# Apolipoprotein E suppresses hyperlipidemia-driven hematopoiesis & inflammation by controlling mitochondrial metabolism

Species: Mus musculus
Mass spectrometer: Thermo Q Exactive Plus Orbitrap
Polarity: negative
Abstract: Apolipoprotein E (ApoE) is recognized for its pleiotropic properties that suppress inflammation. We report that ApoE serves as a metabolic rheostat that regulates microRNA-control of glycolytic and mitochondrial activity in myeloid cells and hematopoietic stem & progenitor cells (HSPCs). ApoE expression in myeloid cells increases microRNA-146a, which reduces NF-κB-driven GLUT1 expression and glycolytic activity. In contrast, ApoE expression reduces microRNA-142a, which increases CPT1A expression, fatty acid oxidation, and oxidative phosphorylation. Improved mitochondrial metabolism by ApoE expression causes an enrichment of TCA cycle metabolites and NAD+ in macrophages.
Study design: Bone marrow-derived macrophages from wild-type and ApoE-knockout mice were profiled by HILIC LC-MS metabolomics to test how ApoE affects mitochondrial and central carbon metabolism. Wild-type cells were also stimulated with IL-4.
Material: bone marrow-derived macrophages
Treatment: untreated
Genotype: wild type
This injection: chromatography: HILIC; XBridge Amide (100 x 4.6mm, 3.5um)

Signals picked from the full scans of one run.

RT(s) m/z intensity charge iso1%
7 94.005 4.5e4 - -
8 86.000 1.2e6 - -
8 153.869 7.4e5 - -
8 245.895 5.2e5 - -
8 155.866 4.6e5 - -
8 161.914 3.5e5 - -
8 216.881 1.4e5 - -
8 134.900 1.2e5 - -
8 225.928 1.0e5 - -
8 154.869 8.9e4 - -
8 134.889 8.6e4 - -
8 184.928 5.5e4 - -
8 156.866 5.3e4 - -
8 157.863 5.0e4 - -
8 136.898 4.1e4 - -
10 158.939 1.2e6 - -
10 132.900 6.6e5 - -
10 138.890 1.0e5 - -
10 156.945 6.2e4 - -
10 189.862 5.3e4 - -
10 143.036 4.3e4 - -
12 159.939 1.3e5 - -
15 119.976 6.0e4 - -
21 88.041 1.1e6 - -
22 91.030 2.9e5 - -
31 119.031 8.1e4 - -
33 73.030 4.6e5 - -
33 130.957 4.4e5 - -
41 130.957 4.8e5 - -
41 141.192 8.7e4 - -
41 155.203 4.0e4 - -
45 158.912 1.0e5 - -
47 119.031 8.3e4 1 15
47 154.996 5.0e4 - -
48 136.892 9.0e5 - -
52 142.020 5.9e5 - -
52 125.900 8.0e4 - -
53 60.020 5.9e4 - -
53 156.986 5.8e4 - -
55 73.030 4.4e5 - -
57 88.041 1.2e6 - -
64 116.973 7.2e5 - -
64 141.012 9.3e4 - -
69 156.986 5.5e4 - -
71 125.900 7.0e4 - -
73 61.020 5.2e4 - -
74 114.921 4.9e4 - -
81 118.927 4.8e4 - -
83 73.030 4.8e5 - -
83 60.020 5.4e4 - -
83 154.996 4.8e4 - -
85 141.012 1.0e5 - -
85 156.985 6.9e4 - -
86 119.031 8.4e4 - -
86 299.006 4.3e4 - -
93 128.036 1.2e6 - -
93 116.973 9.5e5 1 2
95 140.842 5.6e4 - -
95 118.899 4.5e4 - -
97 85.005 9.2e4 - -
97 141.191 7.9e4 - -
97 119.170 6.6e4 - -
97 157.196 5.0e4 - -
97 60.020 4.5e4 - -
100 119.031 8.0e4 - -
104 116.973 9.3e5 - -
104 119.017 8.9e5 - -
104 124.999 6.4e4 - -
105 91.030 2.6e5 - -
109 89.023 5.4e4 - -
111 158.912 9.9e4 - -
112 154.996 4.7e4 - -
114 125.900 9.6e4 - -
114 119.031 8.3e4 - -
116 73.030 4.7e5 - -
119 114.921 4.3e4 - -
121 94.925 2.0e5 - -
121 141.012 1.1e5 - -
123 135.020 2.2e5 - -
125 69.010 7.0e5 1 2
125 158.910 1.3e5 - -
125 154.996 4.7e4 - -
126 130.957 5.8e5 - -
126 119.031 8.0e4 - -
128 156.985 6.9e4 - -
128 280.008 4.7e4 - -
130 356.982 5.2e4 - -
130 60.020 4.8e4 - -
135 268.094 4.8e4 - -
137 73.030 4.5e5 - -
137 281.002 1.5e5 - -
137 245.043 4.5e4 - -
137 337.097 4.2e4 - -
138 88.041 1.3e6 - -
138 190.971 2.9e5 - -
138 192.968 2.3e5 - -
138 319.008 1.7e5 - -
138 243.046 1.0e5 - -
138 327.068 9.8e4 - -
138 354.985 8.1e4 - -
138 351.112 7.7e4 - -
138 321.006 6.4e4 - -
138 313.052 5.1e4 - -
140 194.965 4.8e4 - -
142 181.054 6.0e4 - -
142 154.996 4.2e4 - -
144 146.966 9.7e5 - -
144 142.020 7.9e5 - -
144 141.192 9.6e4 - -
144 299.006 9.2e4 - -
144 283.029 8.3e4 - -
144 273.057 8.0e4 - -
144 156.985 7.0e4 - -
144 259.041 6.8e4 - -
144 162.940 5.8e4 - -
144 140.842 4.5e4 - -
144 140.844 4.2e4 - -
144 273.038 4.1e4 - -
144 320.997 3.9e4 - -
145 154.037 1.4e5 - -
145 271.041 1.1e5 - -
145 174.004 4.2e4 - -
145 232.975 4.1e4 - -
147 73.030 4.8e5 - -
149 277.096 9.9e4 - -
149 398.105 8.0e4 - -
149 61.020 5.5e4 - -
149 328.960 4.8e4 - -
150 175.002 3.0e5 - -
150 141.062 4.7e4 - -
154 88.041 1.2e6 - -
154 128.036 1.2e6 - -
154 173.004 8.8e5 - -
154 236.953 3.0e5 - -
154 252.979 1.4e5 - -
154 143.035 5.5e4 - -
154 293.029 4.9e4 - -
156 208.935 1.2e6 - -
156 210.932 4.4e5 - -
156 286.912 2.1e5 - -
156 232.925 1.1e5 - -
156 141.012 1.1e5 - -
156 232.980 6.7e4 - -
156 300.068 5.6e4 - -
156 96.970 4.4e4 - -
156 342.079 3.9e4 - -
157 250.982 3.7e5 - -
157 288.909 8.4e4 - -
157 154.996 4.7e4 - -
159 125.900 1.1e5 - -
159 119.031 8.7e4 - -
159 277.033 4.5e4 - -
159 121.031 4.1e4 - -
161 261.500 5.5e4 - -
161 268.902 4.8e4 - -
163 398.938 4.6e5 - -
163 525.942 1.6e5 - -
163 359.997 1.2e5 - -
163 448.935 1.2e5 - -
163 141.013 1.0e5 - -
163 489.278 6.5e4 - -
164 119.017 9.4e5 - -
164 348.941 1.7e5 - -
164 539.957 4.7e4 - -
166 298.944 7.0e5 - -
166 284.114 4.5e5 1 26
166 459.295 3.5e5 1 29
166 507.054 3.2e5 1 24
166 612.958 2.7e5 - -
166 284.053 9.7e4 - -
168 244.909 4.1e5 - -
168 468.971 2.1e5 - -
168 248.947 1.0e5 - -
168 227.990 7.5e4 - -
168 312.110 7.4e4 - -
168 272.883 5.1e4 - -
168 335.029 5.0e4 - -
168 473.311 4.9e4 - -
169 246.906 3.7e5 - -
169 194.906 3.0e5 - -
169 239.067 2.3e5 - -
169 462.964 1.7e5 - -
169 248.903 1.2e5 - -
169 125.900 1.2e5 - -
169 105.961 9.7e4 - -
169 298.094 8.4e4 - -
169 195.906 5.8e4 - -
171 473.284 8.0e5 1 29
171 314.125 5.4e5 - -
171 100.946 4.8e5 - -
171 321.211 4.6e5 1 17
171 465.306 2.1e5 1 37
171 335.227 1.2e5 - -
171 654.113 1.1e5 - -
171 141.012 9.4e4 - -
171 317.140 8.2e4 - -
171 284.151 7.2e4 - -
171 282.135 6.6e4 - -
171 163.841 4.6e4 - -
173 243.124 9.9e5 1 14
173 337.206 5.7e5 1 17
173 421.228 5.2e5 1 23
173 155.144 4.1e5 - -
173 291.091 4.1e5 - -
173 323.191 3.8e5 1 18
173 299.110 3.7e5 - -
173 351.222 3.5e5 1 18
173 395.248 3.3e5 - -
173 362.970 3.3e5 - -
173 91.022 3.0e5 - -
173 637.310 2.2e5 1 38
173 148.953 1.8e5 - -
173 318.981 1.7e5 - -
173 334.028 1.6e5 - -
173 301.106 1.2e5 - -
173 365.201 1.2e5 - -
173 485.222 8.5e4 - -
173 225.016 8.0e4 - -
173 312.146 7.7e4 - -
173 87.004 7.5e4 - -
173 465.254 6.1e4 - -
174 268.983 1.1e6 - -
174 309.175 6.4e5 1 13
174 381.233 3.4e5 - -
174 105.990 2.4e5 - -
174 404.220 2.3e5 - -
174 671.271 1.9e5 1 37
174 343.178 1.8e5 - -
174 425.259 1.6e5 - -
174 429.160 1.5e5 - -
174 439.274 1.4e5 - -
174 363.125 1.2e5 - -
174 507.187 1.1e5 - -
174 282.949 9.5e4 - -
174 60.020 8.6e4 - -
174 632.322 5.5e4 - -
176 250.145 1.2e6 1 14
176 865.511 1.2e6 1 55
176 314.078 1.1e6 - -
176 867.526 1.1e6 1 53
176 315.076 8.1e5 - -
176 869.541 5.7e5 1 44
176 91.022 4.3e5 - -
176 353.201 2.9e5 - -
176 465.290 2.9e5 1 28
176 265.134 1.4e5 - -
176 272.120 1.1e5 - -
176 628.327 9.5e4 - -
176 614.312 8.7e4 - -
176 501.218 7.7e4 - -
178 240.059 1.2e6 1 10
178 153.869 1.1e6 - -
178 225.062 1.0e6 - -
178 841.511 8.5e5 1 49
178 819.524 7.7e5 1 44
178 155.866 7.3e5 - -
178 197.808 6.7e5 - -
178 843.526 6.0e5 1 58
178 195.811 5.6e5 - -
178 166.041 5.6e5 - -
178 821.539 4.0e5 1 44
178 817.509 3.2e5 1 40
178 149.010 3.1e5 - -
178 199.805 2.9e5 - -
178 795.525 2.8e5 1 41
178 426.969 2.7e5 - -
178 251.133 2.4e5 - -
178 224.028 1.9e5 - -
178 793.509 1.6e5 - -
178 218.987 1.4e5 - -
178 262.976 1.4e5 - -
178 411.243 1.3e5 - -
178 299.082 1.2e5 - -
178 154.869 1.1e5 - -
178 226.062 9.2e4 - -
178 227.059 8.4e4 - -
178 423.163 6.7e4 - -
180 249.150 5.3e5 - -
180 653.305 5.1e5 1 37
180 307.159 4.1e5 - -
180 240.015 2.8e5 - -
180 387.098 2.3e5 - -
180 373.097 2.2e5 - -
180 215.039 2.2e5 - -
180 596.336 1.7e5 - -
180 225.026 1.4e5 - -
180 340.108 1.3e5 - -
180 353.050 1.1e5 - -
180 349.206 1.0e5 - -
180 387.112 8.7e4 - -
181 230.997 1.2e6 - -
181 132.900 8.2e5 - -
181 196.864 6.5e5 - -
181 237.117 3.9e5 - -
181 349.170 3.6e5 - -
181 372.305 3.4e5 - -
181 547.262 3.3e5 - -
181 242.177 3.1e5 - -
181 194.906 2.9e5 - -
181 467.306 2.4e5 - -
181 226.018 2.4e5 - -
181 264.161 2.3e5 - -
181 200.858 2.1e5 - -
181 323.260 1.9e5 - -
181 397.226 1.8e5 - -
181 403.193 1.6e5 - -
181 290.997 1.6e5 - -
181 274.124 1.3e5 - -
181 138.890 1.3e5 - -
181 270.066 1.1e5 - -
181 224.020 1.1e5 - -
181 311.134 1.1e5 - -
181 365.164 9.4e4 - -
183 341.162 1.2e6 1 17
183 219.176 1.2e6 1 20
183 214.072 1.1e6 - -
183 233.155 7.6e5 1 16
183 198.861 6.3e5 - -
183 223.101 5.9e5 - -
183 396.349 4.8e5 - -
183 297.208 4.7e5 - -
183 208.935 4.6e5 - -
183 321.139 4.3e5 - -
183 293.144 3.5e5 - -
183 335.154 3.1e5 - -
183 367.215 3.0e5 - -
183 344.014 2.8e5 - -
183 404.151 2.7e5 - -
183 165.020 2.4e5 - -
183 346.011 2.4e5 - -
183 390.241 2.3e5 - -
183 393.279 2.3e5 - -
183 203.002 2.1e5 - -
183 210.932 2.0e5 - -
183 367.359 2.0e5 - -
183 245.104 1.9e5 - -
183 226.072 1.9e5 - -
183 399.313 1.8e5 - -
183 297.117 1.8e5 - -
183 169.834 1.7e5 - -
183 223.065 1.7e5 - -
183 481.283 1.6e5 - -
183 256.050 1.6e5 - -
183 197.021 1.5e5 - -
183 126.905 1.5e5 - -
183 167.837 1.4e5 - -
183 275.036 1.4e5 - -
183 205.160 1.4e5 - -
183 385.297 1.4e5 - -
183 321.175 1.3e5 - -
183 447.065 1.2e5 - -
183 298.061 1.0e5 - -
183 171.832 9.8e4 - -
183 381.195 8.6e4 - -
183 304.053 8.5e4 - -
183 325.239 8.2e4 - -
184 417.323 1.2e6 1 28
184 221.155 8.7e5 - -
184 252.074 7.3e5 - -
184 229.054 6.6e5 - -
184 325.312 4.8e5 - -
184 242.035 4.2e5 - -
184 262.036 3.8e5 - -
184 405.208 3.8e5 - -
184 437.292 3.2e5 - -
184 413.292 2.6e5 - -
184 235.171 2.5e5 - -
184 461.292 2.2e5 - -
184 463.308 2.1e5 - -
184 437.242 1.9e5 - -
184 417.251 1.9e5 - -
184 371.067 1.8e5 - -
184 273.098 1.8e5 - -
184 295.123 1.6e5 - -
184 785.481 1.6e5 - -
184 465.324 1.6e5 - -
184 347.151 1.5e5 - -
184 275.114 1.5e5 - -
184 299.027 1.3e5 - -
184 339.164 1.1e5 - -
184 79.957 1.1e5 - -
186 194.083 3.7e5 - -
186 339.328 2.9e5 - -
186 307.123 2.8e5 - -
186 412.344 2.5e5 - -
186 357.265 1.4e5 - -
188 162.983 1.0e6 - -
188 415.308 9.5e5 1 25
188 183.005 9.3e5 - -
188 228.019 7.4e5 - -
188 273.171 6.7e5 - -
188 257.176 5.1e5 - -
188 265.112 4.9e5 - -
188 359.297 4.4e5 - -
188 365.344 3.4e5 - -
188 311.187 3.2e5 - -
188 259.112 2.9e5 - -
188 387.276 2.3e5 - -
188 310.061 2.3e5 - -
188 347.187 2.2e5 - -
